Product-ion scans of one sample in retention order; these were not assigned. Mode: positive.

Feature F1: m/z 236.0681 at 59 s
90.9764 3
113.0596 2
168.9743 6
172.9772 3
179.1067 2
184.9692 11
194.9435 2
212.9641 36
217.9594 4
236.0680 100

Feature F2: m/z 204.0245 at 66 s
60.0446 9
80.9449 4
84.9597 4
116.9660 9
123.0803 5
139.9820 100
140.9816 6
162.9981 12
163.0169 5
187.0962 4

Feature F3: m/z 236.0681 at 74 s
90.9765 9
113.0597 5
168.9740 6
184.9690 13
194.9429 4
212.9640 100
213.9227 5
213.9647 4
217.9592 9
236.0679 59

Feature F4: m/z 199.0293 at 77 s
106.9918 31
125.0024 100
128.9506 33
135.9452 13
146.9611 35
153.9557 12
158.0026 45
158.9610 16
174.9848 23
176.0132 41

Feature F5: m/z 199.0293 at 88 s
106.9918 32
125.0024 100
128.9505 32
135.9452 11
146.9611 34
153.9556 10
158.0026 48
158.9610 16
174.9848 20
176.0132 43

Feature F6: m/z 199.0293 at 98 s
106.9918 31
125.0024 100
128.9505 32
135.9452 10
146.9611 32
153.9557 11
158.0026 43
158.9610 14
174.9848 20
176.0132 37

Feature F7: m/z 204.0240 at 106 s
60.0446 10
69.0336 4
84.9599 5
116.9661 9
138.9855 4
139.9820 100
140.9818 6
162.9978 11
163.0156 4
187.0965 4

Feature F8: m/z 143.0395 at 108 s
79.0178 5
88.0230 3
97.0075 13
97.0283 4
97.0646 5
97.1011 3
98.0602 4
102.0128 4
120.0235 100
125.0232 15

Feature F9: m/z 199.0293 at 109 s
97.0075 10
106.9918 32
125.0024 100
128.9505 26
146.9611 29
153.9556 10
158.0026 43
158.9610 12
174.9847 21
176.0131 38

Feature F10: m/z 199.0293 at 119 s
106.9918 34
125.0024 100
128.9506 27
135.9453 10
146.9611 28
153.9557 10
158.0026 45
158.9610 12
174.9848 18
176.0132 40

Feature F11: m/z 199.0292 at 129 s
106.9918 29
125.0024 100
128.9506 27
135.9452 11
146.9612 28
153.9557 10
158.0027 45
158.9610 12
174.9848 17
176.0132 41

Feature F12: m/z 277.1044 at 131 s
90.9767 22
183.9122 9
197.8913 10
213.9220 68
231.9331 11
248.9384 11
253.8811 25
254.9093 39
272.9201 21
277.1041 100

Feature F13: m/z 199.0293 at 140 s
97.0075 9
106.9918 29
125.0024 100
128.9506 22
146.9612 23
153.9557 9
158.0027 42
158.9611 10
174.9849 15
176.0132 38

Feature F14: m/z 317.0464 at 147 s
105.0332 8
149.0595 37
150.0629 35
198.0912 33
199.0947 8
240.1016 90
241.1049 22
272.1278 100
273.1312 26
317.0466 16

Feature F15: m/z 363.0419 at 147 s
95.9137 6
187.9980 6
210.1629 5
305.1248 6
305.1570 26
317.0365 7
323.0539 100
335.0472 22
353.0582 82
363.0442 84

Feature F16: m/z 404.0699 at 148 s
208.0390 17
226.0496 12
317.0358 7
335.0477 18
353.0585 62
363.0428 100
364.0455 8
371.0690 76
381.0534 31
394.0848 7

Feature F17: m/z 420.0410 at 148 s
140.0164 9
196.0165 32
224.0117 11
287.0587 11
301.0379 10
335.0255 32
351.0203 58
369.0313 9
379.0151 100
380.0168 12

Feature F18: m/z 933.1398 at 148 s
323.0542 26
324.0563 2
462.0396 10
480.0427 3
631.0809 2
632.0822 2
633.0744 100
634.0769 17
933.1427 9

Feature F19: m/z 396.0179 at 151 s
58.9952 3
272.0009 7
290.0131 2
302.0461 7
308.9773 3
326.9883 14
344.9997 100
346.0020 10
363.0100 31
368.0147 4

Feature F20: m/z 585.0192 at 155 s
108.0445 1
156.0113 3
271.0306 1
314.9952 100
315.9976 6
406.0575 8
565.0126 6
566.0189 1
583.0243 19
585.0213 3

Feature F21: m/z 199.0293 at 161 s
97.0075 9
106.9918 31
125.0024 100
128.9505 23
135.9452 9
146.9611 26
158.0026 48
158.9610 12
174.9848 12
176.0132 44

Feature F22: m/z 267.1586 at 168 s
73.0285 36
89.0596 39
99.0440 30
109.0645 16
209.1169 28
216.8916 19
225.9964 16
244.8847 27
249.1476 36
267.1570 100

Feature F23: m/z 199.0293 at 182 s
91.0541 35
97.0075 9
106.9918 30
125.0024 100
128.9506 21
146.9611 24
158.0026 56
158.9611 11
174.9849 9
176.0132 49

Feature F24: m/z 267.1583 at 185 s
73.0284 35
89.0596 38
95.0854 16
99.0440 22
121.1010 16
191.1062 15
209.1170 26
225.9952 18
249.1483 33
267.1567 100

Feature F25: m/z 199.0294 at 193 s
91.0541 24
97.0075 9
106.9918 26
125.0024 100
128.9506 18
146.9611 22
148.0183 10
158.0026 50
158.9610 10
176.0132 47

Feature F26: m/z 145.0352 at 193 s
97.0075 4
98.0598 2
99.0440 5
104.0082 2
120.0235 1
121.9661 10
122.0191 100
123.0226 2
127.0388 2
145.0351 15

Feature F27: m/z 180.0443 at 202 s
56.9651 100
97.9913 40
116.0018 55
134.0124 10
139.0178 12
139.9809 10
140.0682 17
147.0440 15
157.9926 8
161.0598 9

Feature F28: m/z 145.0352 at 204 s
71.0492 2
97.0076 4
98.0600 2
99.0439 6
104.0083 2
121.9660 13
122.0191 100
123.0227 2
127.0388 2
145.0351 15

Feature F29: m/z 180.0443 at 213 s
56.9650 100
97.9913 40
116.0018 62
134.0123 8
139.0178 14
139.9808 10
140.0681 18
147.0439 15
157.9924 9
161.0596 8

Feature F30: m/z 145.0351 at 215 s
62.9292 2
97.0075 4
98.0602 1
99.0440 5
104.0082 2
120.0237 1
121.9660 19
122.0191 100
127.0386 2
145.0351 17

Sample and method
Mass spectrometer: Q Exactive
This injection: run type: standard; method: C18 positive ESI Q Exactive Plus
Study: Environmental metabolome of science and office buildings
